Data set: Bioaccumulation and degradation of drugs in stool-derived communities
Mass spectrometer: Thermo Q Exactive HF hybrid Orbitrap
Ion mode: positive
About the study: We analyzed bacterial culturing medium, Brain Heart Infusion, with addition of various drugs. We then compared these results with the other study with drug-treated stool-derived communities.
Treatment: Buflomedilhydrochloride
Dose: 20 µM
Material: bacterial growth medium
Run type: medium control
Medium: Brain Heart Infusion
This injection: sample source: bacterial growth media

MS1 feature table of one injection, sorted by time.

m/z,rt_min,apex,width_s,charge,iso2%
301.2049,3.01,4.0e5,2,-,-
311.6872,3.01,3.6e5,2,-,-
405.7455,3.01,3.3e5,2,-,-
258.1743,3.01,3.1e5,2,-,-
377.1304,3.02,3.7e6,2,1,-
649.8194,3.02,1.7e6,3,2,-
194.6496,3.02,1.5e6,3,2,-
361.1831,3.02,1.3e6,3,-,-
467.7409,3.02,1.2e6,2,2,-
346.2085,3.02,1.1e6,5,-,-
163.1078,3.02,8.5e5,2,-,-
405.2099,3.02,7.3e5,2,-,-
374.2149,3.02,6.6e5,2,-,-
279.6773,3.02,6.0e5,3,-,-
287.6726,3.02,4.8e5,2,-,-
256.6447,3.02,4.1e5,3,-,-
418.2047,3.02,4.0e5,4,-,-
434.2376,3.02,3.8e5,2,-,-
448.2394,3.02,3.7e5,3,-,-
445.3133,3.02,3.6e5,4,-,-
459.3291,3.02,3.5e5,3,-,-
342.1411,3.02,3.4e5,3,-,-
476.2355,3.02,3.1e5,2,-,-
327.6822,3.02,4.2e6,2,2,-
215.6479,3.02,1.1e6,3,-,-
277.1506,3.02,1.0e6,2,-,-
237.1758,3.02,8.1e5,2,-,-
473.3447,3.02,6.3e5,2,-,-
294.6894,3.02,3.5e5,3,-,-
489.2251,3.02,3.3e5,3,-,-
387.7126,3.03,2.4e6,2,2,-
338.5129,3.03,1.3e6,4,3,-
551.2311,3.03,1.2e6,2,1,-
205.1184,3.03,1.2e6,2,-,-
380.2029,3.03,1.1e6,3,-,-
271.1037,3.03,1.1e6,3,-,-
526.7732,3.03,9.6e5,2,2,-
377.2031,3.03,9.0e5,3,-,-
414.2166,3.03,8.7e5,3,2,-
273.1736,3.03,8.3e5,3,-,-
